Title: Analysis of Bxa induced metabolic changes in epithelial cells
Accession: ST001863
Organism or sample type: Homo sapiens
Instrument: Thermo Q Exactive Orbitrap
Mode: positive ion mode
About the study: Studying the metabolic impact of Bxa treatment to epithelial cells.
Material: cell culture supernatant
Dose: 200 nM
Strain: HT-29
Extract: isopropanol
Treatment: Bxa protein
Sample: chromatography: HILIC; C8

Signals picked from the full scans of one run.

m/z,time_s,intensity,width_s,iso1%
203.081,5,2.3e5,6,-
203.081,10,2.3e5,2,-
203.081,21,2.3e5,5,-
203.081,24,2.3e5,4,-
708.512,27,9.1e5,1,46
145.170,27,2.4e5,3,9
196.170,44,3.1e5,30,-
198.185,48,4.1e5,7,-
262.180,52,2.8e5,58,-
296.046,55,4.4e5,7,-
272.970,56,3.6e5,9,-
486.346,56,2.5e5,6,23
250.988,57,1.7e6,9,2
355.064,62,2.6e6,6,20
196.170,68,2.4e5,4,-
269.035,68,3.2e5,6,3
310.062,69,2.7e5,5,5
265.003,69,1.4e7,5,3
241.003,69,3.4e6,3,1
223.977,69,2.1e5,5,-
196.170,75,3.0e5,13,-
198.185,77,4.3e5,30,-
265.004,81,2.3e5,6,-
196.170,86,2.6e5,7,-
369.352,87,7.3e5,5,29
684.203,87,2.8e5,3,56
610.185,88,5.8e5,3,56
663.454,88,2.8e6,4,46
680.481,88,2.6e6,4,46
708.512,88,3.5e5,3,48
536.166,89,5.5e5,3,45
654.332,91,6.6e6,5,37
637.306,91,1.4e6,5,35
682.364,91,3.5e5,6,38
484.255,95,2.9e6,4,27
556.276,95,2.9e5,3,31
506.239,95,6.8e5,4,28
269.100,96,3.1e5,4,17
407.016,97,6.6e5,3,12
578.260,97,2.4e5,4,30
446.239,97,5.4e5,4,21
442.171,97,2.9e5,3,23
490.265,98,5.0e5,4,25
614.245,98,2.6e5,3,33
413.217,98,5.6e5,3,21
502.244,98,5.6e5,3,29
430.244,98,3.3e5,4,23
534.292,99,2.6e5,4,27
522.239,99,3.4e5,3,24
449.149,99,2.3e5,3,22
277.128,100,2.5e6,3,14
203.091,100,8.7e5,3,10
157.050,100,5.2e5,3,9
294.155,100,3.1e5,3,11
322.186,100,2.8e5,4,14
299.111,101,3.2e5,4,11
388.161,101,2.3e5,3,17
267.172,102,4.6e5,3,12
399.251,104,9.7e5,3,20
338.342,105,8.0e6,2,24
675.677,105,4.9e5,2,48
244.191,106,9.0e5,3,14
408.309,106,2.7e5,3,24
226.180,106,2.1e6,3,14
228.196,106,1.5e6,3,14
198.185,106,4.3e5,27,-
209.154,106,3.9e5,3,13
208.170,106,3.6e5,3,14
285.095,106,3.0e5,3,15
191.143,106,2.2e5,3,15
173.132,106,2.2e5,3,14
387.194,107,5.4e5,2,20
369.080,107,2.4e5,2,20
501.989,109,1.2e6,2,4
310.062,109,1.1e6,3,4
265.003,110,5.3e7,4,3
279.019,110,2.0e6,4,3
237.993,110,6.2e5,3,-
223.977,110,4.2e5,4,-
282.030,110,3.9e5,3,3
241.004,110,2.3e5,3,-
355.064,110,1.2e7,4,22
336.326,112,3.0e5,2,22
528.181,113,4.5e5,2,30
484.191,113,3.4e5,2,28
353.117,113,2.1e5,2,15
228.196,113,1.1e6,2,13
243.088,113,4.2e5,1,12
244.191,113,3.1e5,2,11
178.086,113,2.4e5,2,9
192.102,113,1.3e6,2,12
526.432,113,4.6e5,2,27
570.458,113,4.2e5,2,29
482.406,113,3.6e5,2,25
512.416,113,2.6e5,2,29
556.443,113,2.4e5,2,31
614.484,114,3.3e5,2,32
180.102,115,2.2e5,8,-
262.180,115,8.1e5,12,17
214.090,115,2.1e6,5,11
330.301,116,2.3e5,13,19
179.041,118,2.7e5,13,-
338.051,118,6.0e5,13,-
285.047,118,5.0e5,14,-
340.048,118,4.8e5,13,-
287.044,118,3.1e5,14,-
709.073,118,5.0e5,15,10
283.050,118,3.1e5,14,-
177.044,119,2.8e5,7,-
336.054,120,2.8e5,13,-
713.068,121,1.2e6,15,-
711.070,121,1.0e6,15,-
715.065,121,9.1e5,16,-
717.062,121,5.2e5,16,-
719.059,121,2.2e5,14,-
288.290,124,2.7e5,13,18
177.044,124,2.3e5,4,-
196.170,127,2.3e5,37,-
196.170,131,2.4e5,6,-
192.102,134,3.2e5,3,11
196.170,134,2.3e5,20,-
438.379,135,2.2e5,3,22
228.196,135,1.5e6,2,14
226.180,136,5.6e5,2,13
244.191,136,5.0e5,2,12
369.080,136,4.0e5,2,19
528.181,136,2.8e5,2,28
353.117,136,2.5e5,3,14
355.064,136,8.2e6,6,22
377.046,136,3.1e5,5,20
180.066,137,4.4e5,6,9
105.033,137,2.7e5,6,-
180.102,140,5.3e5,4,-
76.039,144,5.5e5,10,-
194.081,145,4.0e6,10,11
180.102,146,9.2e5,7,11
251.185,150,2.1e5,17,-
160.043,153,2.6e5,11,6
267.098,153,5.6e5,15,12
335.106,153,4.4e5,11,-
202.107,174,3.0e5,13,-
220.118,174,1.5e7,13,10
318.136,176,1.6e6,20,-
317.139,176,3.8e5,18,-
246.114,176,2.5e5,17,10
146.081,188,2.2e5,9,7
198.185,189,3.1e5,36,-
86.060,189,3.1e5,17,-
114.091,191,1.1e6,2,-
114.091,193,2.1e6,2,-
114.091,195,2.3e6,2,-
114.091,197,2.7e6,6,6
114.091,205,1.7e6,2,-
123.055,207,2.9e5,1,-
114.091,207,1.4e6,3,-
123.055,208,7.7e5,1,-
123.055,208,1.2e6,1,-
123.055,210,4.4e6,2,-
251.078,212,3.0e5,19,-
179.041,212,2.1e5,37,-
198.185,214,2.5e5,1,-
198.185,215,2.6e5,3,-
123.055,215,1.2e7,5,-
123.055,216,1.2e7,3,7
179.041,219,2.3e5,6,-
123.055,220,1.0e7,5,-
179.041,221,2.3e5,3,-
151.096,224,4.2e5,8,-
177.044,224,2.4e5,32,-
123.055,225,5.7e6,2,-
123.055,226,3.9e6,3,-
151.096,228,4.3e5,8,6
198.185,231,2.9e5,32,-
177.044,235,2.5e5,3,-
177.044,238,2.6e5,3,-
528.180,239,5.9e5,41,29
353.117,239,4.4e5,36,-
177.044,239,2.6e5,1,-
177.044,242,2.7e5,4,-
245.077,244,3.0e5,15,11
195.123,249,6.3e5,14,9
176.071,249,3.1e5,4,10
335.106,249,2.5e5,4,16
160.043,249,1.1e6,5,7
177.044,250,3.3e5,7,-
709.073,252,5.6e5,94,-
552.061,252,2.2e5,46,-
715.064,254,1.0e6,106,-
285.047,254,5.6e5,63,-
713.067,255,1.3e6,95,-
711.070,255,1.1e6,106,11
717.062,255,5.9e5,95,-
719.059,255,2.5e5,57,-
446.054,255,2.2e5,53,-
177.044,255,3.4e5,3,-
342.045,257,2.5e5,66,-
287.044,258,3.6e5,62,-
283.050,258,3.6e5,61,-
338.051,259,7.7e5,66,-
340.048,259,6.3e5,68,-
336.054,259,3.7e5,66,-
528.181,260,5.7e5,6,27
177.044,264,4.3e5,14,-
179.041,264,4.1e5,37,-
139.050,270,2.2e5,7,-
309.127,270,2.7e7,10,17
323.106,270,6.9e6,12,16
325.122,270,1.6e6,13,14
231.149,270,4.3e5,11,15
343.088,270,4.2e5,13,-
359.083,270,3.8e5,11,17
324.138,270,2.6e5,13,16
368.164,270,2.6e5,9,14
307.112,270,2.3e5,13,15
179.041,272,3.8e5,4,-
177.044,272,3.8e5,14,-
198.185,274,2.1e5,12,-
179.041,275,3.2e5,2,-
179.041,280,3.5e5,3,-
358.332,281,4.7e5,10,23
168.065,281,2.3e5,1,-
330.301,281,1.3e6,12,21
179.041,281,3.6e5,3,-
262.180,282,1.4e6,19,18
316.321,282,5.1e6,13,21
168.066,282,3.2e5,2,-
288.290,283,1.3e7,14,19
244.264,283,2.1e5,8,14
168.066,284,4.0e5,6,8
150.055,284,3.8e5,5,8
150.055,286,3.0e5,2,-
203.053,287,4.1e5,7,-
150.055,288,2.1e5,2,-
198.097,288,1.6e6,12,-
180.087,288,4.0e5,4,-
180.087,290,4.0e5,9,7
137.046,292,1.1e6,3,-
214.090,297,2.8e6,62,11
158.027,302,2.4e5,17,6
268.104,305,3.9e5,7,10
158.027,308,2.4e5,34,-
298.115,310,3.1e5,8,12
141.959,311,3.6e5,6,3
203.053,312,7.2e5,32,7
198.185,316,3.6e5,65,-
196.170,316,2.3e5,24,-
281.096,319,2.8e5,8,14
190.050,321,4.0e5,3,9
201.984,325,3.4e5,7,-
141.959,326,4.8e5,6,2
436.227,327,1.4e6,3,32
205.068,328,6.1e6,6,7
402.243,328,7.4e5,3,29
205.068,330,5.5e6,13,-
226.082,330,2.2e5,4,9
122.096,331,3.0e5,50,-
244.079,332,5.6e5,11,8
141.959,333,3.8e5,6,3
183.076,335,4.5e5,4,8
200.103,335,4.3e5,5,7
222.085,336,2.5e6,5,9
388.228,336,3.8e5,3,27
358.332,338,3.6e5,9,23
367.238,338,2.9e5,4,23
464.129,338,2.3e5,9,-
420.200,339,2.5e5,3,29
494.812,340,2.8e5,1,-
381.254,340,2.3e5,4,25
330.301,340,1.0e6,10,20
292.104,341,1.3e6,4,13
262.180,341,7.0e5,5,16
349.122,341,2.1e5,3,19
442.147,341,1.2e6,9,20
130.050,344,1.1e6,1,-
130.050,346,1.2e6,4,6
316.321,347,4.5e6,14,21
244.264,348,2.6e5,13,-
370.202,348,9.4e5,3,23
198.185,348,2.5e5,2,-
130.050,349,1.2e6,3,-
262.180,350,7.8e5,8,18
112.050,350,2.7e5,4,3
288.290,351,1.3e7,14,19
404.186,351,5.2e5,3,27
198.185,351,2.6e5,4,-
166.072,352,3.6e5,4,6
198.185,356,2.6e5,13,-
356.186,356,3.4e5,3,20
146.980,356,2.6e5,3,-
214.253,359,2.1e6,3,14
198.087,360,1.1e7,5,9
180.077,360,2.7e5,4,8
144.982,361,8.3e5,9,5
367.238,361,2.5e5,4,24
127.039,361,1.3e6,2,-
97.028,362,7.6e5,2,-
146.980,362,3.8e5,7,-
127.039,362,2.1e6,2,-
130.159,363,8.5e5,1,-
145.050,364,2.4e6,3,-
97.028,364,1.3e6,4,-
85.028,364,9.7e5,2,-
144.982,364,5.5e5,1,-
85.028,365,8.6e5,2,4
353.223,365,2.8e5,4,22
259.081,365,1.1e6,8,-
290.095,365,3.0e5,7,10
127.039,365,2.6e6,6,6
130.159,365,2.2e6,2,9
163.060,365,1.2e6,8,6
326.117,365,1.1e6,7,-
180.087,365,1.0e6,8,6
198.097,365,9.5e5,7,-
342.140,365,4.7e5,5,12
289.092,366,2.4e6,8,-
702.267,366,2.7e5,7,28
360.150,366,2.2e7,8,14
325.113,366,8.0e6,8,-
343.124,366,2.9e6,8,14
145.050,366,2.6e6,5,-
97.028,366,1.3e6,3,4
85.028,366,1.1e6,5,-
307.103,366,8.2e5,7,-
527.159,366,3.1e5,7,18
522.204,366,2.9e5,6,18
353.117,367,7.4e6,15,17
112.050,368,9.4e5,4,3
97.028,368,6.9e5,1,-
291.116,371,4.8e5,3,15
198.185,372,2.5e5,5,-
126.022,372,2.7e5,4,-
144.982,373,1.4e6,1,4
144.982,374,1.4e6,4,4
121.966,374,2.4e5,4,2
198.185,375,2.5e5,3,-
365.106,377,1.1e7,17,14
375.099,378,2.2e5,21,-
160.076,383,4.5e5,4,11
124.087,388,2.7e5,14,7
196.170,388,2.2e5,21,-
122.096,389,2.6e5,15,-
198.185,390,3.2e5,18,-
196.170,391,2.3e5,2,-
141.959,391,2.6e5,1,-
114.066,393,6.2e6,1,11
114.066,394,1.7e7,3,4
136.048,395,8.3e5,5,-
114.066,396,1.7e7,3,0
227.125,396,3.7e6,3,9
115.069,396,8.6e5,3,1
249.107,396,3.1e5,3,7
115.069,397,7.0e5,2,1
114.066,398,5.2e6,2,-
205.097,399,7.2e6,4,12
188.070,399,6.5e6,4,12
227.079,399,4.8e5,2,11
782.570,399,3.9e5,3,47
365.106,399,1.2e6,3,13
249.061,399,2.8e5,4,11
152.071,400,2.8e5,4,-
140.143,400,2.5e5,4,8
788.616,401,2.1e6,3,46
786.601,401,9.3e5,3,50
784.585,401,3.8e5,3,49
774.601,402,2.5e5,3,49
760.585,403,3.3e6,3,48
758.570,403,3.6e5,3,46
746.606,404,2.2e5,3,44
124.087,405,2.1e5,4,-
170.081,406,4.3e6,17,9
734.570,406,6.8e5,3,46
152.071,406,3.5e5,8,-
732.554,406,2.2e5,4,41
124.087,406,2.2e5,3,-
198.185,407,2.9e5,11,-
196.170,407,2.1e5,2,-
120.081,408,5.8e5,1,7
167.089,409,1.5e6,1,-
120.081,410,1.0e7,2,-
131.049,410,2.8e5,2,-
188.068,411,2.9e5,3,-
584.172,411,2.8e5,3,30
166.086,411,3.1e7,4,10
120.081,411,1.3e7,3,0
121.084,411,1.2e6,3,3
103.054,411,8.4e5,4,7
149.060,411,3.8e5,3,8
131.049,411,3.3e5,2,9
173.130,411,2.4e5,2,-
210.050,411,1.3e6,5,9
397.112,411,5.8e5,5,19
120.081,412,1.3e7,2,0
174.136,412,2.6e6,4,10
365.106,412,1.6e6,5,13
128.131,412,7.0e5,3,7
198.185,414,2.2e5,9,-
170.081,414,4.6e6,2,8
226.045,414,5.0e5,1,-
152.071,415,4.0e5,3,8
147.044,415,2.4e5,2,-
